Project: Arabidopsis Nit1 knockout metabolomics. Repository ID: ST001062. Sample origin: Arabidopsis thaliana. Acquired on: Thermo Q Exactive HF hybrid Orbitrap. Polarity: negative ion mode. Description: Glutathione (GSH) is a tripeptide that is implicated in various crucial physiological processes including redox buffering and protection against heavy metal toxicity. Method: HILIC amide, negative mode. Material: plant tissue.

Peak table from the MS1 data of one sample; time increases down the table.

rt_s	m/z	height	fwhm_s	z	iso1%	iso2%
444	144.923	3.3e5	19	-	-	-
444	89.039	4.3e5	7	-	-	-
444	90.027	1.5e6	7	-	-	-
444	95.013	1.3e6	7	1	5	-
444	125.023	1.3e6	11	-	-	-
444	142.050	1.1e6	3	-	-	-
444	179.065	8.4e5	12	-	-	-
444	233.030	8.1e5	3	-	-	-
444	61.978	7.6e5	5	-	-	-
444	179.011	7.3e5	8	-	-	-
444	179.063	6.5e5	10	-	-	-
444	223.025	6.1e5	3	-	-	-
444	323.080	5.8e5	2	-	-	-
444	401.076	5.4e5	7	-	-	-
444	218.049	5.0e5	2	-	-	-
444	367.106	4.8e5	14	-	-	-
444	227.066	3.9e5	10	-	-	-
444	388.125	3.2e5	3	-	-	-
444	208.061	3.2e5	2	-	-	-
444	87.044	3.0e5	10	-	-	-
445	553.142	9.8e5	3	1	23	-
445	115.039	4.1e5	10	-	-	-
445	329.088	2.6e5	3	-	-	-
445	91.002	1.7e6	5	-	-	-
446	203.056	9.2e5	3	-	-	-
446	87.008	3.5e6	12	-	-	-
446	85.028	3.0e6	5	-	-	-
446	95.013	1.7e6	4	-	-	-
446	154.998	1.4e6	8	-	-	-
446	353.073	9.2e5	11	-	-	-
446	299.099	6.3e5	11	-	-	-
446	97.028	5.9e5	10	-	-	-
446	207.029	5.8e5	7	-	-	-
446	60.513	5.3e5	12	-	-	-
446	337.151	4.3e5	2	-	-	-
446	403.125	4.2e5	3	-	-	-
446	356.122	3.8e5	2	-	-	-
446	174.076	3.5e5	3	-	-	-
446	213.088	3.5e5	3	-	-	-
446	370.064	3.3e5	3	-	-	-
446	117.018	3.3e5	15	-	-	-
446	60.514	3.0e5	11	-	-	-
446	99.044	2.9e5	2	-	-	-
446	247.046	2.7e5	2	-	-	-
447	73.028	6.5e5	11	-	-	-
447	202.072	6.2e5	9	-	-	-
447	72.016	6.1e5	12	-	-	-
447	165.040	5.3e5	11	-	-	-
447	177.040	4.7e5	5	-	-	-
447	63.991	4.2e5	12	-	-	-
447	196.946	2.9e5	16	-	-	-
447	60.016	2.7e5	4	-	-	-
447	340.125	2.8e6	3	1	15	-
448	193.053	2.3e6	7	-	-	-
448	315.073	1.0e6	3	-	-	-
448	179.047	7.4e5	6	-	-	-
449	128.034	4.0e6	13	-	-	-
449	99.008	2.0e6	9	1	6	-
449	191.019	1.6e6	15	1	8	-
449	373.118	1.6e6	6	-	-	-
449	219.014	1.6e6	10	1	8	-
449	162.048	1.2e6	11	1	20	-
449	383.066	1.1e6	7	-	-	-
449	163.024	8.4e5	16	-	-	-
449	179.048	7.9e5	3	-	-	-
449	179.013	6.8e5	3	-	-	-
449	179.101	6.5e5	7	-	-	-
449	340.071	4.6e5	2	-	-	-
449	102.027	4.5e5	11	1	13	-
449	160.007	3.8e5	3	-	-	-
449	91.027	3.8e5	5	-	-	-
449	115.920	3.1e5	17	-	-	-
449	220.082	2.7e5	3	-	-	-
449	313.114	3.0e6	11	1	12	-
449	129.975	7.8e5	6	-	-	-
449	237.025	2.9e5	17	-	-	-
450	128.959	2.3e6	3	-	-	-
450	91.002	1.7e6	6	-	-	-
450	341.109	1.0e6	3	1	15	-
450	358.099	8.9e5	3	-	-	-
450	147.065	4.0e5	6	-	-	-
450	355.089	2.9e5	4	-	-	-
450	330.104	3.5e5	4	-	-	-
450	361.078	3.0e5	2	-	-	-
450	368.120	2.8e5	10	-	-	-
451	299.077	1.2e6	3	1	13	-
451	223.025	3.8e5	2	-	-	-
451	88.987	3.1e5	2	-	-	-
451	501.162	2.8e5	2	-	-	-
451	103.002	2.7e5	4	-	-	-
452	188.056	3.8e6	11	1	8	-
452	226.996	2.4e6	3	1	7	33
452	236.005	1.8e6	3	1	7	-
452	146.965	1.3e6	6	-	-	-
452	175.061	9.3e5	2	1	11	-
452	283.079	7.4e5	6	1	11	-
452	172.061	6.9e5	6	-	-	-
452	352.125	6.7e5	5	-	-	-
452	303.036	5.5e5	2	1	17	-
452	518.045	5.2e5	2	1	18	-
452	534.019	4.8e5	2	-	-	-
452	208.986	3.4e5	4	-	-	-
452	144.077	3.2e5	3	-	-	-
452	231.932	2.9e5	2	-	-	-
452	325.078	2.8e5	5	-	-	-
452	272.063	1.4e6	3	1	6	-
452	160.061	1.1e6	5	-	-	-
452	245.043	3.5e5	3	-	-	-
452	539.163	2.8e5	2	-	-	-
454	174.016	7.2e5	2	-	-	-
454	234.023	3.9e5	2	-	-	-
454	189.996	3.0e5	1	-	-	-
454	106.021	3.0e5	2	-	-	-
455	452.923	4.3e5	3	-	-	-
455	113.988	1.2e6	2	-	-	-
455	384.936	5.7e5	3	-	-	-
455	520.911	2.8e5	3	-	-	-
456	115.003	4.1e6	3	-	-	-
456	248.961	2.0e6	4	1	6	-
456	180.972	1.7e6	3	-	-	-
456	85.028	1.6e6	3	1	10	-
456	316.948	1.1e6	3	-	-	-
456	177.022	2.6e5	3	-	-	-
456	182.043	3.8e5	3	-	-	-
456	338.074	3.7e5	3	-	-	-
456	222.983	3.6e5	4	-	-	-
456	572.017	3.3e5	4	-	-	-
456	346.019	3.0e5	4	-	-	-
457	217.033	2.9e6	3	1	4	-
457	243.012	1.9e6	5	1	7	-
457	504.029	1.8e6	4	1	19	15
457	297.119	1.7e6	3	1	14	-
457	209.066	1.6e6	5	-	-	-
457	181.071	1.4e6	4	1	12	-
457	278.032	1.2e6	5	-	-	-
457	95.013	1.2e6	7	-	-	-
457	162.048	1.0e6	7	-	-	-
457	196.022	1.0e6	4	-	-	-
457	125.023	9.9e5	2	-	-	-
457	83.013	7.9e5	3	-	-	-
457	341.109	6.1e5	4	-	-	-
457	231.049	4.5e5	3	-	-	-
457	384.080	4.4e5	3	-	-	-
457	176.020	4.3e5	3	-	-	-
457	332.982	4.0e5	4	-	-	-
457	178.048	3.8e5	3	-	-	-
457	184.059	3.8e5	3	-	-	-
457	97.028	3.4e5	5	-	-	-
457	272.961	3.2e5	2	-	-	-
457	311.000	3.0e5	4	-	-	-
457	343.125	2.4e6	6	1	16	3
457	309.113	1.4e6	7	1	12	-
457	296.135	9.7e5	4	1	9	-
457	116.071	9.4e5	7	-	-	-
457	73.028	5.8e5	7	-	-	-
457	439.040	3.3e5	5	-	-	-
457	221.066	3.2e5	3	-	-	-
457	107.034	2.8e5	4	-	-	-
457	294.120	1.4e6	2	-	-	-
457	114.055	8.3e5	5	-	-	-
457	212.040	6.5e5	6	-	-	-
457	223.028	4.9e5	5	-	-	-
457	423.029	4.1e5	4	-	-	-
458	168.033	3.2e6	5	-	-	-
458	133.066	1.8e6	4	-	-	-
458	146.045	1.5e6	4	-	-	-
458	313.130	8.3e5	3	-	-	-
458	113.034	7.9e5	2	-	-	-
458	326.110	7.2e5	3	-	-	-
458	177.076	7.1e5	5	-	-	-
458	390.054	6.6e5	5	-	-	-
458	401.112	5.7e5	4	-	-	-
458	293.100	4.2e5	2	-	-	-
458	72.016	3.8e5	7	-	-	-
458	132.029	3.8e5	4	-	-	-
458	301.060	3.6e5	2	-	-	-
458	447.172	3.4e5	4	-	-	-
458	277.055	3.0e5	2	-	-	-
458	91.027	2.8e5	6	-	-	-
458	75.007	6.4e5	5	-	-	-
459	182.990	1.7e6	6	-	-	-
459	212.075	7.4e5	3	-	-	-
459	158.082	4.0e5	3	-	-	-
459	129.018	3.9e6	2	-	-	-
459	422.026	3.0e6	5	-	-	-
459	172.097	2.9e6	5	1	11	-
459	106.980	1.4e6	5	-	-	-
459	361.068	1.1e6	3	2	45	-
459	357.083	6.7e5	3	-	-	-
459	216.051	6.2e5	3	-	-	-
459	174.388	5.2e5	2	-	-	-
459	341.073	5.2e5	5	-	-	-
459	219.051	5.2e5	3	-	-	-
459	201.001	5.1e5	6	-	-	-
459	499.167	4.9e5	2	-	-	-
459	339.093	4.6e5	2	-	-	-
459	132.592	3.5e5	3	-	-	-
459	133.436	3.5e5	3	-	-	-
459	247.045	3.4e5	6	-	-	-
459	79.956	3.3e5	1	-	-	-
